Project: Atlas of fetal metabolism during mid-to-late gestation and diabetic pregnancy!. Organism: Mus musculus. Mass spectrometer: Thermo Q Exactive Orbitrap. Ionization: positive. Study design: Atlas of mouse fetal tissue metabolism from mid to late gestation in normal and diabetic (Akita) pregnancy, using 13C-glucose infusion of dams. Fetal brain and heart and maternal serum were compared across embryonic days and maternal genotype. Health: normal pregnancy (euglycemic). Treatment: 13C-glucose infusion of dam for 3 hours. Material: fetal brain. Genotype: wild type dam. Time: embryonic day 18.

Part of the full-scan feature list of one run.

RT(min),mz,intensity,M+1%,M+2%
0.29,170.0804,5.4e3,-,-
0.35,213.1315,4.7e3,-,-
0.41,645.1225,4.7e3,-,-
0.46,421.1710,4.7e3,-,-
0.52,82.0528,4.3e3,-,-
0.58,212.0607,6.5e4,-,-
0.58,278.0827,5.7e3,-,-
0.58,137.9833,5.5e3,-,-
0.58,177.0851,4.9e3,-,-
0.58,135.0799,4.7e3,-,-
0.58,148.0339,4.7e3,-,-
0.63,212.1246,4.3e4,-,-
0.63,201.1476,4.9e3,-,-
0.63,240.1347,4.3e3,-,-
0.68,315.1483,4.7e3,-,-
0.68,112.0504,4.4e3,-,-
0.74,186.9433,5.0e3,-,-
0.74,146.1169,4.5e3,-,-
0.74,312.1425,4.4e3,-,-
0.74,120.9719,4.4e3,-,-
0.74,190.1158,4.3e3,-,-
0.81,212.1139,2.4e4,-,-
0.81,184.9652,4.2e3,-,-
0.86,212.1325,1.2e4,-,-
0.86,404.1800,4.8e3,-,-
0.92,212.3411,6.2e3,-,-
0.92,135.1163,5.9e3,-,-
0.92,140.0700,4.6e3,-,-
0.92,130.0647,4.6e3,-,-
0.92,137.0243,4.3e3,-,-
0.98,150.0907,5.3e3,-,-
0.98,104.0669,4.8e3,-,-
1.03,212.1255,5.8e4,-,-
1.03,89.1075,5.8e3,-,-
1.03,254.1486,5.1e3,-,-
1.03,219.1945,4.5e3,-,-
1.09,212.0504,1.5e4,-,-
1.09,194.1530,7.3e3,-,-
1.09,472.2060,5.9e3,-,-
1.09,118.1000,5.2e3,-,-
